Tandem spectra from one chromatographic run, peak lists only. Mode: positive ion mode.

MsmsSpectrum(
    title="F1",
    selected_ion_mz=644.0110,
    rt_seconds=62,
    m_z=[271.931, 293.040, 369.954, 397.062, 413.978, 512.123, 540.887, 542.000, 552.148, 599.954, 602.018, 602.057, 622.028, 644.016],
    y=[11, 9, 10, 9, 10, 11, 16, 10, 10, 11, 27, 10, 17, 100]
)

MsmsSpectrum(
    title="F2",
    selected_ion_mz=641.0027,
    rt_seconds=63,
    m_z=[156.080, 291.008, 299.017, 310.993, 461.129, 477.998, 540.017, 556.819, 602.024, 603.034, 604.014, 622.088, 624.018, 631.509],
    y=[21, 11, 14, 17, 14, 12, 14, 18, 100, 33, 16, 12, 13, 13]
)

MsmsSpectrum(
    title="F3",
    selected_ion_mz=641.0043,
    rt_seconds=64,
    m_z=[254.043, 259.051, 327.105, 332.079, 352.002, 510.809, 517.044, 541.006, 600.078, 601.858, 602.021, 603.038, 615.177, 641.011],
    y=[16, 18, 15, 13, 27, 14, 15, 15, 14, 15, 100, 29, 22, 27]
)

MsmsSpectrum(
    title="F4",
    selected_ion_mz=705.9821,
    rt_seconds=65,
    m_z=[289.939, 334.941, 348.051, 367.984, 442.979, 502.950, 538.951, 600.964, 602.022, 602.996, 644.006, 657.953, 672.052, 705.985],
    y=[21, 12, 13, 15, 13, 15, 14, 15, 45, 19, 69, 12, 13, 100]
)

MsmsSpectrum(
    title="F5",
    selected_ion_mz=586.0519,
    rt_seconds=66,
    m_z=[287.953, 329.105, 331.961, 393.994, 441.000, 455.994, 456.987, 487.923, 543.225, 558.015, 559.009, 586.057],
    y=[11, 12, 16, 11, 16, 5, 11, 13, 9, 100, 6, 34]
)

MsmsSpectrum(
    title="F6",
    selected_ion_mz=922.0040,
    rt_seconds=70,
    m_z=[172.966, 238.933, 261.072, 300.072, 376.939, 600.950, 622.039, 633.948, 644.968, 683.927, 764.051, 793.968, 808.052, 922.009],
    y=[12, 11, 12, 9, 10, 12, 11, 11, 14, 9, 10, 13, 10, 100]
)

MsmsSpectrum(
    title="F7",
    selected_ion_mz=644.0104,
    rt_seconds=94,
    m_z=[227.958, 254.984, 288.982, 329.017, 437.087, 500.000, 509.174, 540.005, 571.186, 602.022, 603.024, 630.999, 637.980, 644.014],
    y=[9, 13, 13, 11, 15, 9, 13, 12, 9, 51, 26, 10, 12, 100]
)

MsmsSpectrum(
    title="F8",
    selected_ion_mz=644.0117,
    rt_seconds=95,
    m_z=[267.008, 271.947, 315.040, 352.009, 373.955, 518.008, 520.002, 540.011, 582.017, 582.046, 602.019, 603.027, 619.955, 644.010],
    y=[18, 20, 14, 16, 15, 18, 15, 17, 22, 16, 54, 28, 25, 100]
)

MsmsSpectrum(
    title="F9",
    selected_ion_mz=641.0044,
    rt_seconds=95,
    m_z=[339.015, 374.965, 456.046, 484.914, 505.086, 511.074, 521.187, 540.011, 562.007, 564.036, 577.073, 602.025, 602.295, 641.005],
    y=[11, 11, 16, 10, 10, 10, 19, 16, 15, 11, 12, 100, 15, 35]
)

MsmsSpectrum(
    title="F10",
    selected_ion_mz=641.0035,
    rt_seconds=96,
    m_z=[262.926, 269.027, 289.006, 289.980, 298.990, 412.714, 436.000, 497.994, 529.903, 583.001, 602.019, 602.998, 622.034, 640.995],
    y=[15, 17, 13, 15, 29, 12, 12, 16, 13, 13, 100, 28, 16, 13]
)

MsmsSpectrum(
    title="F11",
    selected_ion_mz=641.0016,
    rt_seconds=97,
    m_z=[199.107, 262.053, 287.981, 383.120, 393.101, 455.976, 457.988, 479.047, 527.125, 539.991, 562.004, 602.025, 603.032, 637.969],
    y=[9, 11, 7, 9, 11, 11, 10, 8, 7, 8, 7, 100, 25, 7]
)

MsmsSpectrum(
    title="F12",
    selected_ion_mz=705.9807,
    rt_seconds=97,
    m_z=[226.043, 322.774, 324.042, 446.992, 526.111, 540.013, 571.785, 582.013, 587.952, 602.013, 604.026, 644.005, 685.983, 705.984],
    y=[16, 12, 12, 13, 16, 18, 14, 30, 12, 62, 26, 82, 15, 100]
)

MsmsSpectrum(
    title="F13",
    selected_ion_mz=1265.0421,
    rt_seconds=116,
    m_z=[227.128, 451.923, 523.933, 547.978, 568.769, 599.392, 644.012, 646.006, 780.679, 783.748, 811.854, 851.906, 865.821, 1201.843],
    y=[11, 11, 13, 13, 14, 14, 100, 10, 10, 12, 10, 11, 17, 11]
)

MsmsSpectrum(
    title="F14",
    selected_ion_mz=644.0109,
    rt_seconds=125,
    m_z=[168.001, 227.137, 270.004, 388.926, 518.016, 562.006, 582.024, 601.959, 602.018, 603.011, 619.846, 637.965, 639.962, 644.018],
    y=[14, 13, 17, 15, 20, 20, 27, 13, 71, 24, 17, 21, 20, 100]
)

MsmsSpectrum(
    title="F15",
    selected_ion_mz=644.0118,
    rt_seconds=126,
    m_z=[298.981, 321.207, 339.998, 393.967, 413.065, 416.841, 477.987, 518.018, 519.010, 519.998, 602.024, 619.969, 639.970, 644.016],
    y=[15, 15, 11, 13, 10, 11, 10, 21, 10, 23, 100, 14, 12, 92]
)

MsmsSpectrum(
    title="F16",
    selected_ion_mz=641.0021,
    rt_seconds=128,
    m_z=[347.087, 373.986, 507.100, 518.014, 527.019, 540.000, 541.015, 579.965, 582.014, 602.023, 602.103, 617.990, 622.020, 638.138],
    y=[14, 15, 7, 13, 8, 24, 9, 12, 16, 100, 17, 9, 15, 10]
)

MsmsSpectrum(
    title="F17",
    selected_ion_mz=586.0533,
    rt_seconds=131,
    m_z=[177.010, 181.022, 186.971, 227.006, 278.945, 290.007, 309.956, 393.965, 406.944, 455.994, 456.131, 475.989, 558.018, 586.051],
    y=[19, 9, 10, 9, 9, 12, 12, 11, 10, 18, 13, 24, 100, 17]
)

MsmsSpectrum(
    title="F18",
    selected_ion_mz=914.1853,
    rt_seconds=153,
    m_z=[213.088, 293.134, 293.172, 294.178, 295.078, 295.107, 296.078, 297.050, 297.115, 312.041, 550.919, 588.595, 626.919, 644.019],
    y=[9, 10, 100, 25, 17, 7, 6, 7, 8, 7, 8, 6, 8, 8]
)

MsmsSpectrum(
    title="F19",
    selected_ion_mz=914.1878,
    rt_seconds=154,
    m_z=[205.048, 275.053, 293.172, 294.174, 295.191, 301.072, 342.159, 389.043, 437.048, 443.948, 444.126, 599.138, 644.018, 896.296],
    y=[9, 11, 100, 34, 12, 9, 9, 8, 12, 9, 8, 10, 23, 10]
)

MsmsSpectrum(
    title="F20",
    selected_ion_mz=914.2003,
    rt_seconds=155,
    m_z=[191.080, 277.068, 293.139, 293.175, 294.141, 301.075, 436.197, 503.509, 591.070, 622.020, 626.962, 686.107, 770.992, 792.276],
    y=[16, 18, 16, 100, 28, 17, 15, 21, 21, 14, 19, 18, 19, 18]
)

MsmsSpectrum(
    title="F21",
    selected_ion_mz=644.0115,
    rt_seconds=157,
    m_z=[287.990, 288.993, 331.957, 391.138, 417.057, 577.698, 582.016, 583.040, 602.024, 603.018, 603.057, 620.997, 639.969, 644.010],
    y=[16, 19, 14, 15, 13, 15, 17, 13, 100, 14, 20, 14, 14, 47]
)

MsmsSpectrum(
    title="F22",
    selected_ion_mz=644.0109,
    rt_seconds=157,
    m_z=[146.970, 212.113, 274.961, 285.072, 346.067, 351.055, 353.963, 373.008, 500.278, 576.006, 602.019, 602.996, 639.982, 644.015],
    y=[15, 15, 17, 12, 13, 17, 15, 13, 15, 13, 100, 15, 17, 41]
)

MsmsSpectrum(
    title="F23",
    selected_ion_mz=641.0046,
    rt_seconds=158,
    m_z=[295.147, 329.998, 331.137, 341.130, 348.994, 378.158, 379.172, 516.963, 523.617, 535.000, 567.272, 582.033, 602.026, 640.998],
    y=[6, 6, 5, 7, 6, 9, 5, 6, 9, 7, 6, 9, 100, 6]
)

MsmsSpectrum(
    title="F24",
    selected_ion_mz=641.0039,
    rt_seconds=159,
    m_z=[197.050, 199.043, 350.961, 374.690, 492.241, 522.010, 540.000, 562.967, 582.026, 602.021, 602.126, 603.008, 603.052, 639.199],
    y=[12, 7, 8, 10, 7, 9, 7, 7, 10, 100, 9, 10, 9, 8]
)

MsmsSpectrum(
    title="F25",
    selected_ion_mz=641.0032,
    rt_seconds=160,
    m_z=[290.009, 295.117, 333.094, 345.133, 414.100, 469.045, 478.011, 478.078, 559.145, 599.995, 602.022, 619.949, 622.036, 640.995],
    y=[8, 8, 7, 7, 7, 8, 8, 8, 10, 10, 100, 8, 8, 11]
)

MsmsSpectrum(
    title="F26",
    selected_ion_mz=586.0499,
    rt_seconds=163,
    m_z=[184.167, 185.092, 215.142, 239.113, 248.141, 288.930, 293.022, 325.920, 381.246, 427.049, 536.110, 558.013, 559.024, 586.053],
    y=[13, 11, 11, 12, 11, 12, 11, 12, 16, 11, 11, 100, 19, 40]
)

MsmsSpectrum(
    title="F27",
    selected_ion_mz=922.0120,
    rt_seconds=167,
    m_z=[107.966, 189.051, 253.158, 511.587, 515.096, 547.229, 548.221, 549.036, 584.262, 593.641, 601.118, 616.062, 805.048, 922.005],
    y=[15, 12, 13, 14, 13, 12, 14, 16, 14, 14, 13, 12, 12, 100]
)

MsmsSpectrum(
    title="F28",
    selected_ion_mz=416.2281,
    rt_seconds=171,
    m_z=[115.040, 119.085, 137.095, 159.081, 169.099, 177.162, 187.050, 202.104, 216.123, 228.121, 239.065, 249.086, 283.137, 362.000],
    y=[24, 14, 15, 16, 12, 12, 13, 20, 100, 13, 12, 14, 13, 15]
)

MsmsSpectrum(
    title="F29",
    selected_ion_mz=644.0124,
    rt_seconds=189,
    m_z=[191.108, 289.074, 299.142, 328.956, 375.135, 414.950, 455.990, 560.232, 563.018, 582.032, 602.023, 622.013, 641.514, 644.008],
    y=[18, 15, 20, 18, 26, 19, 21, 15, 16, 18, 100, 35, 15, 42]
)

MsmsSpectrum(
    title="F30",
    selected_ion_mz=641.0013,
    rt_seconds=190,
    m_z=[184.028, 230.056, 279.921, 315.120, 391.152, 412.208, 413.174, 415.245, 437.283, 582.021, 594.213, 602.018, 603.042, 640.998],
    y=[17, 16, 16, 21, 17, 17, 17, 17, 16, 20, 16, 100, 28, 36]
)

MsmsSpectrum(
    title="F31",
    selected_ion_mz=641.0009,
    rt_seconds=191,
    m_z=[150.096, 393.977, 411.210, 461.087, 501.526, 540.006, 562.027, 599.170, 602.028, 602.080, 603.021, 603.142, 619.966, 641.004],
    y=[10, 12, 10, 10, 12, 10, 13, 12, 100, 16, 31, 11, 13, 22]
)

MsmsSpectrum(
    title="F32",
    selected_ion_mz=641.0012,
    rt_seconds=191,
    m_z=[128.031, 204.094, 295.133, 337.120, 342.246, 457.980, 460.168, 510.013, 530.125, 545.218, 582.015, 602.026, 603.035, 622.049],
    y=[15, 13, 14, 12, 11, 15, 18, 11, 12, 14, 14, 100, 12, 12]
)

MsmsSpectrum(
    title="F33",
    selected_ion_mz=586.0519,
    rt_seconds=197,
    m_z=[175.105, 198.062, 267.937, 333.093, 335.130, 449.999, 481.154, 525.073, 530.129, 538.166, 552.192, 558.019, 559.031, 583.226],
    y=[15, 14, 23, 13, 15, 15, 13, 13, 13, 15, 13, 100, 14, 15]
)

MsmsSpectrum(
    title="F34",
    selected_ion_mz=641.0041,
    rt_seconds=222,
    m_z=[119.087, 161.060, 199.152, 226.955, 231.040, 312.989, 329.214, 340.181, 355.241, 577.241, 602.024, 603.070, 631.500, 641.002],
    y=[12, 11, 10, 11, 11, 11, 12, 12, 12, 15, 100, 11, 14, 16]
)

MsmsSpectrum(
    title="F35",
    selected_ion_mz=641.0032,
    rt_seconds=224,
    m_z=[284.160, 313.149, 367.243, 384.110, 455.961, 468.326, 538.012, 553.241, 582.025, 588.285, 592.312, 602.024, 638.349, 639.224],
    y=[22, 26, 25, 35, 21, 21, 29, 23, 22, 28, 30, 100, 24, 23]
)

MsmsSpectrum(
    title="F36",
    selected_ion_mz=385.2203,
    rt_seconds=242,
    m_z=[149.100, 161.130, 174.019, 179.098, 183.138, 185.130, 219.065, 250.986, 251.179, 255.176, 275.163, 303.198, 308.147, 385.216],
    y=[13, 18, 15, 18, 14, 44, 13, 13, 13, 14, 13, 17, 14, 100]
)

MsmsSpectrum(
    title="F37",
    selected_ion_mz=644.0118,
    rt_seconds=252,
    m_z=[313.177, 327.057, 334.137, 386.184, 456.245, 461.158, 475.153, 491.185, 602.024, 603.130, 607.217, 639.971, 641.151, 644.020],
    y=[14, 17, 15, 17, 18, 13, 14, 15, 100, 16, 17, 28, 13, 38]
)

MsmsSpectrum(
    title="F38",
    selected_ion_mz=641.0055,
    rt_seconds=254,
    m_z=[145.102, 147.080, 159.113, 311.000, 335.229, 343.169, 377.119, 417.151, 421.382, 513.326, 575.198, 593.264, 602.031, 641.002],
    y=[33, 29, 34, 37, 27, 30, 28, 25, 27, 30, 27, 30, 100, 53]
)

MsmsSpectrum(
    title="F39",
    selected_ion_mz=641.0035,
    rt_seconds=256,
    m_z=[109.025, 147.041, 148.049, 182.079, 303.748, 340.144, 365.186, 391.028, 455.003, 532.913, 537.208, 602.029, 603.017, 609.289],
    y=[17, 28, 33, 16, 23, 15, 17, 15, 15, 15, 17, 100, 19, 18]
)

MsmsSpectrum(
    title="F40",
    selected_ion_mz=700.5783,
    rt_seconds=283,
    m_z=[119.048, 147.042, 267.123, 308.042, 361.021, 390.070, 415.091, 466.106, 615.081, 616.072, 622.027, 633.106, 644.002, 652.094],
    y=[17, 100, 17, 18, 23, 39, 22, 17, 40, 27, 30, 22, 28, 17]
)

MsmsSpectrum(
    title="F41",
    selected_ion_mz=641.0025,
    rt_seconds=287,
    m_z=[245.083, 288.166, 298.201, 300.028, 379.125, 478.236, 505.177, 522.014, 540.044, 580.244, 585.631, 602.022, 603.017, 640.993],
    y=[14, 13, 20, 16, 17, 14, 15, 16, 16, 14, 23, 100, 17, 25]
)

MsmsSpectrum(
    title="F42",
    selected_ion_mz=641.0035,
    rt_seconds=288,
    m_z=[148.115, 225.133, 226.119, 359.152, 384.231, 450.997, 457.146, 526.977, 544.132, 581.995, 602.018, 603.020, 637.149, 638.889],
    y=[18, 17, 21, 21, 15, 15, 20, 16, 16, 17, 100, 22, 16, 19]
)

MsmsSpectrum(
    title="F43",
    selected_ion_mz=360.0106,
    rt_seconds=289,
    m_z=[97.063, 117.070, 121.074, 125.095, 133.080, 135.116, 137.101, 147.104, 162.126, 163.130, 172.066, 177.126, 194.090, 195.133],
    y=[18, 12, 16, 33, 12, 44, 13, 13, 100, 30, 14, 13, 12, 17]
)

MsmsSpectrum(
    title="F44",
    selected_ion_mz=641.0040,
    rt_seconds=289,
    m_z=[187.116, 213.093, 223.163, 286.949, 320.092, 364.168, 371.178, 501.260, 542.668, 565.265, 581.316, 602.020, 603.023, 638.303],
    y=[27, 19, 22, 16, 18, 18, 14, 17, 17, 17, 15, 100, 40, 15]
)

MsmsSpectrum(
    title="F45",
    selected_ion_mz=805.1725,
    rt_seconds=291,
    m_z=[147.047, 169.024, 191.038, 309.204, 313.067, 373.083, 402.191, 460.115, 511.307, 519.124, 520.125, 521.129, 668.268, 805.166],
    y=[100, 40, 18, 17, 33, 15, 20, 16, 18, 100, 22, 21, 17, 47]
)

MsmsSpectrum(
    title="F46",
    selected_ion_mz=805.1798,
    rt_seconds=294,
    m_z=[147.043, 164.075, 177.160, 237.115, 279.223, 458.677, 500.288, 519.126, 520.118, 599.322, 623.042, 657.381, 695.246, 722.184],
    y=[59, 17, 12, 14, 13, 15, 12, 100, 34, 13, 16, 16, 14, 12]
)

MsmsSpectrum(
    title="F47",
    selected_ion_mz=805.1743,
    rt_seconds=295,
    m_z=[147.043, 169.023, 221.078, 229.047, 284.028, 295.058, 309.036, 355.077, 519.125, 520.120, 521.124, 529.240, 557.029, 622.020],
    y=[38, 20, 5, 9, 5, 9, 6, 17, 100, 20, 6, 5, 5, 5]
)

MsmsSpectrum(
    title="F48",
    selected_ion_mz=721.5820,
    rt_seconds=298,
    m_z=[183.100, 194.096, 207.066, 343.019, 367.047, 383.050, 416.985, 442.183, 504.363, 551.242, 618.949, 622.034, 658.386, 676.085],
    y=[14, 10, 13, 13, 12, 11, 10, 14, 11, 11, 11, 100, 11, 13]
)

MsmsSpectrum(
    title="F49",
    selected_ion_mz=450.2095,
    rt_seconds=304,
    m_z=[132.075, 137.001, 140.072, 165.058, 171.115, 173.129, 187.131, 188.140, 235.003, 330.163, 331.163, 373.281, 390.178, 390.208],
    y=[21, 18, 15, 15, 34, 21, 18, 100, 19, 22, 17, 21, 49, 31]
)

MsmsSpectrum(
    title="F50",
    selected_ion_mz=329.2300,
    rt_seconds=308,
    m_z=[119.093, 151.087, 163.113, 195.114, 197.081, 197.139, 220.006, 279.081, 285.184, 296.134, 329.228],
    y=[12, 5, 11, 14, 9, 12, 7, 9, 7, 9, 100]
)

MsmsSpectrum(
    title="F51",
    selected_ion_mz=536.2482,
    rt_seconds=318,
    m_z=[116.916, 178.128, 181.101, 192.026, 214.161, 236.141, 237.150, 296.165, 313.147, 356.209, 416.206, 476.216, 477.220, 536.245],
    y=[13, 14, 18, 14, 20, 22, 15, 14, 17, 14, 43, 25, 22, 100]
)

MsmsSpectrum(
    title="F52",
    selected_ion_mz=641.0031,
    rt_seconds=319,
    m_z=[99.045, 147.041, 184.073, 221.072, 415.302, 536.836, 537.997, 558.717, 561.306, 583.010, 594.342, 602.025, 603.015, 619.960],
    y=[47, 27, 31, 37, 43, 33, 31, 31, 31, 35, 28, 100, 42, 43]
)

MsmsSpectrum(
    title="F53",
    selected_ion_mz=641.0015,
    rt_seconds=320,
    m_z=[137.094, 171.136, 249.211, 328.157, 329.235, 374.212, 394.956, 490.082, 500.110, 518.000, 533.013, 565.224, 602.021, 603.017],
    y=[16, 13, 16, 16, 13, 13, 14, 13, 18, 16, 15, 13, 100, 41]
)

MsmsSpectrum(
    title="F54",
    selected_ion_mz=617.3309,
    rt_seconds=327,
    m_z=[143.084, 158.088, 167.107, 170.095, 175.145, 240.173, 331.954, 393.968, 415.978, 455.978, 476.007, 477.981, 540.006, 540.081],
    y=[22, 17, 17, 23, 18, 100, 27, 25, 26, 34, 47, 36, 96, 17]
)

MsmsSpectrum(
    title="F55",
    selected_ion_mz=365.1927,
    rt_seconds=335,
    m_z=[143.082, 165.023, 174.130, 207.177, 235.009, 266.117, 300.064, 361.263, 365.192],
    y=[11, 5, 9, 11, 12, 5, 4, 8, 100]
)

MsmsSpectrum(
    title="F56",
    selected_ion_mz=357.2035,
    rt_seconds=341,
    m_z=[105.032, 139.041, 149.057, 157.095, 168.147, 169.051, 201.107, 217.191, 253.209, 257.144, 258.219, 329.210, 337.207, 345.050],
    y=[13, 9, 100, 7, 15, 11, 8, 13, 18, 16, 8, 10, 6, 8]
)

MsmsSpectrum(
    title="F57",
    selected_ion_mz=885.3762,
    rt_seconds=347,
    m_z=[184.078, 207.110, 267.199, 397.117, 540.082, 555.227, 573.302, 611.321, 649.217, 766.334, 825.333, 825.377, 871.471, 885.375],
    y=[14, 15, 14, 16, 20, 14, 23, 15, 14, 24, 17, 19, 18, 100]
)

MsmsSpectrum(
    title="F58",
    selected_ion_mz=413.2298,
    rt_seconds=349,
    m_z=[145.104, 190.134, 205.009, 215.036, 221.152, 302.142, 313.213, 333.140, 337.285, 339.224, 375.954, 393.306, 394.180, 413.232],
    y=[17, 16, 11, 16, 9, 14, 17, 17, 11, 13, 12, 20, 11, 100]
)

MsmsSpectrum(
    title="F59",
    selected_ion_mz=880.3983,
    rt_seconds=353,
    m_z=[197.128, 265.162, 277.162, 337.205, 547.146, 650.266, 707.312, 715.206, 760.343, 761.358, 820.376, 821.374, 825.364, 880.400],
    y=[8, 8, 10, 13, 8, 8, 10, 14, 10, 18, 50, 10, 11, 100]
)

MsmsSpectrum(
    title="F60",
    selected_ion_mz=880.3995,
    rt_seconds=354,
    m_z=[155.089, 208.123, 210.758, 318.210, 378.248, 416.156, 420.190, 693.017, 720.473, 820.381, 821.393, 822.380, 861.099, 880.391],
    y=[8, 11, 10, 13, 26, 11, 10, 10, 9, 14, 16, 10, 9, 100]
)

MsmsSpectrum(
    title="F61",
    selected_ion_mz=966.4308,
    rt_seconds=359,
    m_z=[233.130, 316.206, 345.236, 362.211, 404.260, 464.270, 547.626, 617.102, 774.995, 786.372, 906.420, 907.418, 963.667, 966.430],
    y=[8, 7, 8, 8, 17, 10, 9, 9, 10, 8, 8, 17, 9, 100]
)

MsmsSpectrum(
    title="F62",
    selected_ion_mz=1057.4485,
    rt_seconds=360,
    m_z=[117.069, 164.922, 166.087, 207.118, 299.057, 318.139, 421.241, 441.194, 459.131, 626.700, 672.374, 783.116, 997.428, 1057.446],
    y=[15, 15, 14, 15, 17, 15, 17, 17, 16, 20, 16, 16, 43, 100]
)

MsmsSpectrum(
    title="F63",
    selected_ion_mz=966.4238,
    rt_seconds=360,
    m_z=[165.021, 284.986, 307.149, 344.235, 409.216, 440.230, 510.193, 521.283, 691.380, 747.142, 846.396, 847.394, 906.399, 966.433],
    y=[12, 10, 10, 14, 10, 11, 11, 10, 10, 10, 11, 13, 18, 100]
)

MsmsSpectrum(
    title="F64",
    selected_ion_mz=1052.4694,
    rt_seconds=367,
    m_z=[152.890, 241.039, 365.142, 370.265, 410.930, 490.303, 523.200, 561.261, 578.036, 682.312, 781.515, 872.432, 992.420, 1052.463],
    y=[19, 18, 30, 13, 13, 13, 13, 14, 17, 16, 13, 13, 22, 100]
)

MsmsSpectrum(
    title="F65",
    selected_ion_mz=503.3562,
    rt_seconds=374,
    m_z=[145.102, 165.126, 178.164, 203.070, 215.179, 239.024, 245.868, 265.111, 279.046, 324.285, 371.809, 445.254, 486.402, 503.356],
    y=[7, 8, 8, 6, 6, 7, 7, 6, 5, 5, 6, 6, 6, 100]
)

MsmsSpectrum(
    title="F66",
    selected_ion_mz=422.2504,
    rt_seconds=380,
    m_z=[131.092, 133.099, 161.021, 203.046, 209.143, 310.121, 337.208, 351.185, 362.225, 363.232, 365.134, 382.230, 419.258, 422.253],
    y=[12, 12, 14, 16, 14, 29, 19, 30, 39, 29, 24, 15, 12, 100]
)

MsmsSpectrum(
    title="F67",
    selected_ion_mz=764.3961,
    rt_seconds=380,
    m_z=[98.096, 130.157, 131.082, 184.071, 228.111, 261.228, 297.899, 354.261, 362.234, 422.250, 423.212, 423.254, 497.282, 747.300],
    y=[21, 18, 20, 19, 23, 25, 21, 21, 39, 100, 25, 26, 21, 18]
)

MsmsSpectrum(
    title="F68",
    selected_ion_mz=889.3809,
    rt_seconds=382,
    m_z=[236.151, 296.063, 387.228, 414.243, 565.034, 589.506, 617.300, 710.332, 749.246, 755.403, 829.349, 830.353, 830.383, 889.379],
    y=[12, 14, 15, 11, 12, 13, 15, 12, 11, 11, 32, 21, 19, 100]
)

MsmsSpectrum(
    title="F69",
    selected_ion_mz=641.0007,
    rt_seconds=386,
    m_z=[134.084, 154.078, 177.075, 191.110, 196.952, 230.084, 303.191, 332.988, 365.173, 425.766, 540.009, 602.027, 622.057, 641.005],
    y=[32, 26, 41, 34, 23, 22, 28, 25, 31, 28, 25, 100, 23, 24]
)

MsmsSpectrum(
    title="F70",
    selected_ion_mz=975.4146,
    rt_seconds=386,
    m_z=[121.099, 259.150, 272.113, 374.327, 400.490, 531.359, 535.213, 660.289, 763.804, 855.390, 915.395, 916.397, 917.340, 975.415],
    y=[12, 20, 19, 14, 13, 12, 12, 14, 14, 16, 31, 21, 16, 100]
)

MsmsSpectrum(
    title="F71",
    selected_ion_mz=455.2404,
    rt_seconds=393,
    m_z=[99.043, 107.086, 138.103, 175.146, 189.165, 190.167, 195.120, 216.107, 231.060, 270.100, 300.010, 341.232, 407.175, 455.237],
    y=[14, 18, 11, 12, 16, 10, 10, 10, 12, 15, 10, 11, 11, 100]
)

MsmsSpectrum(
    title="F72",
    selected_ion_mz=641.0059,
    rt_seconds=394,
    m_z=[161.130, 215.180, 260.176, 298.194, 302.127, 329.207, 342.208, 456.073, 507.197, 557.570, 583.047, 602.019, 639.273, 639.410],
    y=[19, 18, 16, 22, 20, 18, 25, 26, 17, 17, 19, 32, 17, 100]
)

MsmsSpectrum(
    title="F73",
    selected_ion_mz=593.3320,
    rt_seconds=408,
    m_z=[133.102, 135.119, 197.198, 213.166, 236.157, 250.194, 261.111, 473.287, 479.263, 483.038, 513.287, 575.241, 591.354, 593.333],
    y=[17, 18, 18, 12, 10, 11, 12, 14, 11, 10, 11, 10, 10, 100]
)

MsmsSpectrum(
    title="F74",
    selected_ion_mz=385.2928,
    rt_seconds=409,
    m_z=[119.084, 153.053, 173.130, 179.052, 200.864, 221.088, 285.205, 316.202, 324.328, 352.168, 355.952, 370.297, 383.354, 385.291],
    y=[6, 6, 5, 8, 6, 6, 7, 5, 4, 4, 7, 5, 5, 100]
)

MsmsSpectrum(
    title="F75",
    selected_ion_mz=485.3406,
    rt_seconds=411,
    m_z=[108.083, 119.088, 137.128, 193.122, 202.165, 229.145, 270.320, 329.173, 341.288, 362.797, 389.245, 412.284, 453.294, 482.296],
    y=[57, 75, 52, 57, 64, 70, 47, 66, 48, 70, 97, 47, 57, 100]
)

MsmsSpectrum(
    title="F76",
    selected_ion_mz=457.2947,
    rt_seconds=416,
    m_z=[109.018, 147.118, 149.128, 191.147, 200.125, 203.179, 208.087, 224.130, 227.132, 241.064, 285.104, 357.236, 455.246, 457.290],
    y=[15, 11, 11, 12, 13, 10, 10, 12, 10, 16, 12, 13, 10, 100]
)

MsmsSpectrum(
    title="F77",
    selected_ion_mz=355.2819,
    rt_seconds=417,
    m_z=[111.117, 118.993, 163.017, 164.104, 167.045, 189.132, 238.154, 249.277, 275.151, 296.295, 333.160, 336.217, 353.209, 355.282],
    y=[15, 11, 11, 16, 10, 13, 10, 11, 8, 11, 8, 11, 8, 100]
)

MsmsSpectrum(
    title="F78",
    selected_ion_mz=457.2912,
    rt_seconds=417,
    m_z=[121.102, 147.083, 178.173, 181.103, 202.133, 208.133, 218.118, 224.124, 249.182, 268.220, 303.236, 343.230, 399.806, 441.325],
    y=[100, 65, 50, 70, 62, 74, 54, 72, 57, 70, 54, 54, 54, 46]
)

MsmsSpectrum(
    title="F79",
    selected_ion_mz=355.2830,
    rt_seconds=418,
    m_z=[97.043, 97.098, 99.067, 107.087, 109.099, 111.062, 113.094, 119.089, 123.112, 148.123, 171.118, 175.143, 189.166, 355.283],
    y=[21, 11, 10, 12, 35, 15, 10, 10, 13, 10, 16, 23, 11, 100]
)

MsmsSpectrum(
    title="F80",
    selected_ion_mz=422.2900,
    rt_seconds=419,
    m_z=[145.097, 146.071, 192.946, 208.132, 209.118, 210.121, 250.141, 251.155, 260.075, 299.178, 359.191, 402.288, 405.052, 422.284],
    y=[16, 19, 13, 30, 23, 18, 100, 15, 13, 14, 14, 14, 14, 48]
)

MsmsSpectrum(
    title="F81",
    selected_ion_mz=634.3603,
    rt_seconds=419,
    m_z=[143.084, 216.172, 260.167, 265.149, 278.175, 287.980, 342.167, 347.196, 390.805, 402.186, 462.212, 575.342, 632.317, 634.356],
    y=[25, 21, 51, 20, 71, 20, 19, 20, 24, 25, 37, 49, 27, 100]
)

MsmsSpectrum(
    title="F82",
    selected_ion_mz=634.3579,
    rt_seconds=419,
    m_z=[99.117, 107.088, 242.149, 253.223, 260.166, 261.159, 320.187, 342.176, 462.212, 514.301, 514.325, 574.329, 575.335, 634.353],
    y=[25, 18, 23, 18, 30, 18, 34, 21, 33, 18, 23, 36, 28, 100]
)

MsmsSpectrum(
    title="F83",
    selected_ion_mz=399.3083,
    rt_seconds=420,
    m_z=[115.961, 151.077, 153.139, 181.100, 241.191, 247.930, 285.104, 295.705, 296.958, 311.937, 330.996, 375.959, 379.293, 399.307],
    y=[13, 6, 7, 6, 8, 7, 7, 7, 7, 7, 6, 6, 7, 100]
)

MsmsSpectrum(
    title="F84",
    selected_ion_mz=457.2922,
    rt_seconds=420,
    m_z=[106.060, 107.085, 124.110, 179.071, 181.213, 191.182, 200.084, 201.165, 206.158, 313.279, 353.211, 395.260, 428.347, 457.290],
    y=[9, 11, 12, 11, 9, 10, 10, 15, 9, 10, 9, 12, 10, 100]
)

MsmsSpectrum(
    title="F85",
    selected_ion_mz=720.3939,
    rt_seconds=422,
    m_z=[97.104, 135.078, 145.096, 151.149, 193.124, 202.125, 249.161, 258.181, 267.189, 304.190, 346.212, 600.353, 661.372, 720.388],
    y=[19, 18, 14, 17, 14, 14, 17, 15, 40, 15, 17, 17, 15, 100]
)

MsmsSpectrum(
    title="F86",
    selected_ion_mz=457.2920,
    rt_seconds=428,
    m_z=[107.090, 110.107, 149.130, 151.117, 163.149, 164.152, 171.115, 178.170, 187.149, 190.155, 240.938, 276.269, 336.900, 457.295],
    y=[26, 10, 13, 10, 11, 11, 12, 10, 10, 9, 10, 9, 10, 100]
)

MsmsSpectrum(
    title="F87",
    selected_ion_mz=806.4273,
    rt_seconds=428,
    m_z=[123.112, 239.085, 249.162, 295.189, 312.194, 369.288, 372.221, 395.023, 485.295, 487.304, 627.385, 684.669, 746.422, 806.433],
    y=[11, 11, 9, 10, 9, 8, 11, 8, 8, 8, 8, 10, 14, 100]
)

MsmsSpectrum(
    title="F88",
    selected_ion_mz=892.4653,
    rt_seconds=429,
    m_z=[163.111, 191.182, 249.155, 252.173, 260.208, 275.202, 338.204, 425.242, 772.592, 775.477, 776.015, 832.459, 833.468, 892.465],
    y=[12, 21, 16, 13, 13, 16, 14, 12, 13, 12, 14, 15, 19, 100]
)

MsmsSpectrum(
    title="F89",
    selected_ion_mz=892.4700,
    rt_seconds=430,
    m_z=[161.137, 175.137, 195.103, 209.136, 307.162, 458.264, 536.285, 543.674, 652.452, 718.329, 739.293, 832.437, 833.438, 892.464],
    y=[14, 12, 12, 10, 10, 10, 12, 12, 12, 10, 10, 19, 13, 100]
)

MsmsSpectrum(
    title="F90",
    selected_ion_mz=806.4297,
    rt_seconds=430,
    m_z=[106.076, 151.134, 168.087, 184.074, 223.158, 303.147, 312.187, 330.203, 348.217, 451.244, 510.275, 631.272, 687.389, 806.423],
    y=[14, 19, 15, 47, 14, 18, 24, 41, 19, 13, 15, 13, 16, 100]
)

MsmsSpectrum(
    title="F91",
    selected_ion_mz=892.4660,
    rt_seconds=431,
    m_z=[102.948, 130.072, 153.090, 194.055, 215.168, 252.179, 292.201, 326.218, 335.263, 338.210, 455.305, 570.407, 636.477, 892.470],
    y=[14, 15, 16, 19, 16, 14, 24, 14, 19, 25, 16, 17, 15, 100]
)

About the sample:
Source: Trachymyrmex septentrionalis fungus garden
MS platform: maXis
Study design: Fungus garden extracts from Trachymyrmex septentrionalis ant colonies were profiled by LC-MS/MS to test an ion identity networking workflow. The design is observational across colonies, with methanol blanks and a standard mix.
Sample: material: fungus garden; extract: dichloromethane-methanol 2:1; method: reverse phase C18, ESI positive, maXis Q-TOF; latitude and longitude as deposited: 30.48 N, 84.38 W
Title: IIN - Fungus-growing T. septentrionalis Gardens Extracts LC-MS/MS
